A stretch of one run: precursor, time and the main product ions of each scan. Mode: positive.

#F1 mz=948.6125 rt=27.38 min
309.266 10
323.324 8
473.255 6
489.346 5
527.291 8
545.414 6
577.664 5
583.490 4
629.565 31
688.641 5
707.311 5
763.458 20
783.384 5
801.508 26
819.403 100
820.113 6
857.592 17
874.575 7
875.622 31
887.638 5
889.488 5
892.585 13
903.617 5
904.748 8
912.734 8
913.570 62
930.628 54
931.655 98

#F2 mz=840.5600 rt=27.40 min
653.589 11
654.565 16
655.564 100
656.259 3
822.572 11

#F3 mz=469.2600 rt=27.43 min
383.080 8
399.169 48
413.228 10
433.265 100
451.315 7

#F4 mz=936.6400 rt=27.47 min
282.981 6
528.281 5
638.275 3
639.350 4
654.549 5
675.495 9
676.529 45
677.350 4
693.270 4
694.346 20
695.352 24
732.488 14
733.424 24
749.659 10
750.453 52
751.408 100
752.074 4
788.509 5
789.474 12
806.518 11
807.478 26
845.567 11
862.846 3
863.574 9
901.628 17
918.576 4

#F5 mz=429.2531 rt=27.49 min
317.059 3
340.971 12
373.162 100
374.153 3
411.288 7

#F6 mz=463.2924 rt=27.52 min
197.040 5
363.180 77
407.212 15
427.307 100
433.256 9
445.329 22
446.285 3

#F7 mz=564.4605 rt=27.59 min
270.242 100
321.158 30
382.250 4
398.156 4
458.177 8
508.392 5
546.449 57
547.445 5

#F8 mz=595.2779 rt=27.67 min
239.177 31
321.995 23
539.299 4
578.186 100

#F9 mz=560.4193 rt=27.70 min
239.108 5
251.191 9
279.238 5
291.271 5
301.218 5
397.286 4
403.253 4
417.177 13
419.364 5
434.207 4
458.289 4
473.428 6
486.388 4
500.415 8
501.339 9
503.287 8
504.317 71
514.412 19
516.498 6
518.391 12
522.437 6
524.493 11
525.391 10
532.390 4
541.805 6
542.453 100
543.356 61
552.158 7

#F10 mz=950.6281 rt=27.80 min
543.300 3
597.197 5
653.221 24
691.447 7
709.294 82
747.396 19
765.318 100
766.106 4
803.452 9
820.805 3
821.520 13
859.531 5

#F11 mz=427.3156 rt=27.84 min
327.178 100
328.121 4
345.172 4
371.170 15
381.370 3
397.265 16
409.270 25
410.259 3

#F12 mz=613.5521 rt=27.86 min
131.020 5
145.044 5
157.026 8
159.112 5
169.107 6
171.057 10
175.138 6
183.147 6
185.045 7
187.134 8
199.101 10
201.109 8
203.116 32
213.143 6
241.151 7
253.211 11
269.184 100
271.262 14
287.186 24
291.253 8
309.258 22
327.262 68
343.324 7
345.249 6
381.308 14
557.326 49
595.361 26
596.272 14

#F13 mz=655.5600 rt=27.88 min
145.015 10
159.031 11
161.070 8
171.145 10
173.058 10
175.066 8
185.065 11
187.063 10
199.080 7
201.093 14
203.111 17
213.100 7
215.107 13
255.142 7
267.203 18
297.216 14
315.214 13
341.285 59
342.267 20
353.253 8
369.330 11
370.262 11
371.264 66
581.600 9
599.358 23
637.538 17
638.366 8
655.559 100

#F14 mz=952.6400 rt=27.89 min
599.212 3
653.368 6
654.274 17
655.338 19
692.500 12
693.455 9
709.512 15
710.382 53
711.349 76
748.495 10
749.440 21
765.485 17
766.451 54
767.442 100
805.524 10
823.268 24
861.521 7
879.331 7
934.576 7

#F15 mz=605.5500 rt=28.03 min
135.048 9
137.049 6
149.050 7
151.067 7
163.154 5
165.091 6
239.174 8
247.196 21
249.194 7
263.171 4
265.198 100
266.177 17
267.200 35
275.205 4
293.242 28
319.194 4
320.241 5
321.234 28
322.220 4
323.270 4
341.273 8
342.275 7
343.367 4
349.279 12
530.515 4
531.510 24
549.426 15
587.396 11

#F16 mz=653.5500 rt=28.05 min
143.025 9
145.055 12
157.050 13
159.056 15
169.044 10
171.062 17
173.090 14
183.060 11
185.071 16
187.114 9
197.107 9
199.112 15
201.113 16
211.100 11
213.136 16
227.112 9
267.207 22
295.215 19
313.220 15
341.294 99
342.289 18
351.280 10
367.309 34
369.266 56
579.520 12
597.376 41
635.490 21
653.553 100

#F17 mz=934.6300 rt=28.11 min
527.267 5
637.300 4
639.491 4
675.460 4
693.324 27
731.496 24
749.380 100
787.497 10
805.348 24
843.547 8
861.515 4
899.605 11

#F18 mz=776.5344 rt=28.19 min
184.005 5
577.515 17
591.528 100
592.231 4
758.561 27

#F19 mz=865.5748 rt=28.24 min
184.038 9
227.192 3
481.317 5
491.497 6
505.159 5
510.426 7
511.474 4
541.421 4
581.195 5
583.419 6
605.630 21
607.521 4
647.500 9
652.435 6
653.569 7
654.544 52
679.660 6
680.614 82
768.609 3
806.426 6
819.568 8
821.636 10
829.665 10
830.584 5
836.653 6
847.570 100
848.562 21
857.048 5

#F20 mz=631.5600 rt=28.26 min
265.219 8
271.198 6
272.208 7
289.220 3
290.211 3
293.243 9
341.295 71
342.284 100
343.282 34
345.238 8
346.246 12
347.249 3
349.292 4
557.539 5
575.403 5
613.479 5
631.566 34

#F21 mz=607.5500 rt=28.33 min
135.066 10
137.042 7
149.055 8
151.065 9
165.094 7
184.008 15
247.202 21
248.196 19
249.202 10
250.185 7
265.215 89
266.204 100
267.210 58
268.209 43
269.225 8
321.244 20
322.253 27
323.251 10
532.536 25
533.516 15
550.652 9
551.384 30
588.522 5
589.460 83

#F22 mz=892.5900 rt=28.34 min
323.124 4
483.196 8
501.174 30
539.263 11
557.214 35
595.265 4
633.199 8
651.253 25
689.389 25
707.302 79
707.927 3
745.446 48
762.163 3
763.380 100
764.141 4
801.515 24
818.890 6
819.507 46
857.666 14
874.643 8
875.632 5

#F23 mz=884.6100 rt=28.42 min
184.057 19
282.942 18
305.213 10
307.290 12
508.385 17
510.552 4
545.263 7
546.368 4
602.464 4
603.609 7
605.556 6
624.537 32
625.568 16
627.429 5
628.580 6
629.639 4
660.573 4
671.540 5
699.603 4
769.517 5
838.568 4
848.530 13
849.673 29
855.697 6
856.702 6
857.900 5
866.561 100
867.528 18

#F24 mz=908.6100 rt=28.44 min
283.001 16
283.925 7
563.509 6
570.367 14
605.842 5
607.657 6
625.532 6
626.520 6
628.623 9
647.596 11
648.515 97
649.942 13
650.633 18
690.115 7
712.557 12
723.900 8
817.557 6
835.577 7
849.528 6
862.641 5
864.609 5
872.564 11
873.709 15
878.570 6
879.660 39
890.593 100
891.561 22
893.962 6

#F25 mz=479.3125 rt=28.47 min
237.061 2
293.128 6
423.254 44
424.299 2
461.187 7
479.313 100

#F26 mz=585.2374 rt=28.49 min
211.134 23
339.970 15
568.148 100

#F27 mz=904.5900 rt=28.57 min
184.091 9
298.950 52
300.021 10
309.335 6
320.302 6
373.441 4
428.771 5
528.452 6
577.399 7
605.614 10
624.526 6
638.059 6
644.594 8
666.536 11
726.420 5
767.116 17
786.579 6
793.544 5
831.440 9
845.839 5
848.602 6
858.334 4
868.611 22
869.615 5
875.700 5
878.781 5
886.656 100
887.678 84

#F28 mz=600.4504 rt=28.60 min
203.131 4
263.172 4
269.172 8
270.162 5
313.219 100
314.235 61
488.286 4
543.353 23
544.366 76
582.291 21
583.362 18

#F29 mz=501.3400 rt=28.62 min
191.064 4
443.274 14
444.262 100
445.211 86
445.845 4

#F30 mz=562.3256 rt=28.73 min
150.024 5
177.051 5
178.025 4
191.134 8
206.105 31
208.102 12
219.085 10
220.107 4
224.113 14
234.070 9
252.106 61
255.053 25
259.178 7
270.235 9
273.151 7
310.133 9
311.140 33
316.310 4
328.131 76
329.134 10
366.250 4
422.293 6
488.276 11
503.339 9
506.267 65
516.324 100
544.411 58
545.357 13

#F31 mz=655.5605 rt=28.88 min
145.011 16
159.055 8
171.025 9
173.057 7
185.062 10
187.179 9
199.072 9
201.103 12
203.100 23
213.010 7
215.101 16
227.108 8
229.171 7
241.117 8
255.165 7
267.203 18
297.196 19
315.218 18
341.275 67
342.290 9
353.252 10
369.300 29
371.248 81
581.515 9
599.352 19
637.584 21
638.351 17
655.567 100

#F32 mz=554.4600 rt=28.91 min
270.302 4
298.252 12
299.259 15
300.291 9
332.262 3
344.214 3
413.300 6
498.379 18
535.549 7
536.470 100
537.425 11

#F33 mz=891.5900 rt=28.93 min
393.296 6
505.323 18
507.273 9
539.351 20
583.389 9
605.651 6
607.442 11
609.611 8
611.330 11
629.530 8
630.513 9
631.573 83
671.490 7
695.707 5
706.568 25
818.514 5
831.579 8
835.645 10
845.575 19
847.687 10
855.630 17
856.619 14
859.453 6
862.667 31
873.570 100
874.611 33
882.554 8
891.578 31

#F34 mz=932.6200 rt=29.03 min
286.947 32
288.077 8
309.282 6
485.299 6
525.257 21
578.645 6
579.275 7
605.937 6
607.526 7
631.632 5
632.405 7
635.307 14
638.268 8
640.503 5
654.619 7
662.418 6
672.602 12
691.291 26
713.756 9
747.588 8
820.574 9
873.595 5
876.678 18
879.747 6
896.740 15
897.650 16
914.716 100
915.724 18

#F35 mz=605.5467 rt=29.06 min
135.034 2
137.122 2
149.050 2
151.085 2
163.123 1
165.197 1
247.209 7
249.260 3
265.198 38
266.183 3
267.216 13
321.241 7
323.314 2
531.508 5
549.426 3
605.554 100

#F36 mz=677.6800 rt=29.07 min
184.048 16
321.311 7
322.307 4
338.324 50
339.323 100
340.319 55
621.347 7
659.443 4
660.539 4
661.387 3

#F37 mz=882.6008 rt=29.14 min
184.085 12
283.074 25
283.985 8
307.274 8
389.237 7
536.274 10
544.336 27
572.337 10
583.304 9
607.585 11
610.322 8
618.374 9
622.538 100
623.445 33
624.345 7
627.628 31
640.572 9
683.667 9
697.357 8
724.524 32
782.645 8
795.600 20
803.131 13
823.486 9
839.556 9
847.708 8
864.456 57
865.532 47

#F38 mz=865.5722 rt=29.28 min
184.064 6
255.144 11
309.298 12
491.588 8
505.216 8
509.281 4
528.275 6
541.316 5
605.557 15
606.652 6
610.644 4
625.563 5
652.614 4
653.638 4
654.572 28
679.632 9
680.589 92
775.467 5
805.459 7
809.415 5
819.596 6
821.577 5
829.515 12
835.309 4
846.981 9
847.633 100
848.618 21
853.347 6

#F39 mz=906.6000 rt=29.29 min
314.288 22
341.345 6
568.432 13
607.480 6
623.566 5
624.602 9
645.530 9
646.515 57
665.458 8
731.409 5
772.512 7
805.554 7
808.627 5
819.486 7
821.595 6
846.501 12
847.437 6
850.450 8
862.674 10
870.593 10
877.485 8
879.394 5
888.656 100
889.679 53
895.802 9
896.792 8
898.052 7
906.592 60

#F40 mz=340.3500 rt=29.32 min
227.147 3
241.194 4
255.213 4
269.233 4
283.241 3
304.277 56
305.273 21
322.292 100
323.287 44

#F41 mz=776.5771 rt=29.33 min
184.000 84
577.527 16
591.512 96
592.240 3
758.564 100

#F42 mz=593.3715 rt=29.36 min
184.022 5
219.163 4
253.193 6
265.239 7
266.170 9
267.194 5
270.299 5
298.294 18
299.335 12
309.261 5
311.161 3
321.207 5
337.073 3
338.306 4
452.488 5
459.183 15
481.172 8
519.318 11
533.382 4
536.532 13
537.315 100
538.373 5
547.453 20
557.405 4
574.574 6
575.449 62
576.409 9
585.052 62

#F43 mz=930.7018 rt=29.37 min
287.011 46
307.234 10
309.322 20
481.438 7
566.292 5
606.462 6
630.254 8
631.590 7
637.433 8
640.401 7
659.547 16
670.047 9
670.681 8
769.569 12
776.432 7
795.631 8
800.464 8
819.484 6
827.505 7
839.792 12
868.754 12
874.530 8
888.678 6
894.977 11
895.828 16
902.361 13
912.721 100
913.719 23

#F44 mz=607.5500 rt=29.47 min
135.023 2
149.038 2
151.094 2
184.056 2
247.188 5
248.182 4
249.227 3
250.210 2
265.186 20
266.205 26
267.202 13
268.196 9
269.254 3
279.214 2
298.257 16
321.225 4
322.231 6
323.252 4
337.188 2
342.331 2
495.344 3
532.497 4
533.495 6
551.305 36
552.369 2
589.453 17
590.535 7
607.546 100

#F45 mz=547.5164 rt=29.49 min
210.130 100
227.187 36
512.501 4
529.531 4
530.479 84
531.129 5

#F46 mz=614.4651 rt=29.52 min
269.234 15
270.241 17
271.211 4
275.084 24
287.264 7
288.357 7
298.275 4
327.267 37
328.357 31
358.201 4
359.179 8
394.353 5
415.263 4
450.472 4
481.274 48
501.346 4
513.407 9
514.428 5
540.425 5
551.441 9
557.340 4
558.404 42
559.365 14
568.445 6
579.503 27
584.531 7
596.536 61
597.448 100

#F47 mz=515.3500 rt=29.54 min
457.337 13
458.296 100
459.237 92
459.975 4

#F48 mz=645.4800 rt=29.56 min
132.050 56
133.091 17
183.986 90
233.178 19
267.253 7
286.206 7
287.239 10
305.160 7
341.325 10
342.354 8
359.237 14
360.303 12
361.274 6
475.320 18
488.231 6
489.210 13
503.352 8
516.536 6
571.382 9
585.444 11
586.434 7
589.334 30
590.423 10
609.513 8
611.517 6
627.403 100
628.439 32
637.028 38

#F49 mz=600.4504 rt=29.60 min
203.133 5
269.239 8
270.293 7
271.309 3
313.224 100
314.236 54
341.216 3
344.381 4
513.406 20
544.336 9
581.652 5
582.401 15
583.489 18

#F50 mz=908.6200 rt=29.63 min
227.275 9
255.235 9
282.969 19
284.037 3
286.980 7
548.292 3
552.104 4
570.335 19
591.502 11
625.386 5
626.579 8
628.566 7
647.538 12
648.523 100
649.564 6
650.500 18
817.515 5
848.541 3
849.681 4
862.636 4
863.640 3
872.685 8
873.680 13
879.626 9
890.564 47
891.651 19

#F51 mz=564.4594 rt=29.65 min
265.091 8
270.249 100
316.301 5
332.296 3
423.422 4
508.414 27
546.433 30
564.462 96

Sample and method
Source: Homo sapiens
MS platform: LTQ Orbitrap Velos
Preparation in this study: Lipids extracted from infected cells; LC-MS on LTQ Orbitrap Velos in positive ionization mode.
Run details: method: lipidomics, positive ionization, LTQ Orbitrap Velos; material: cells; strain: 2B4; dose: MOI 5; time: 48 h post-infection; treatment: mock infection
Title: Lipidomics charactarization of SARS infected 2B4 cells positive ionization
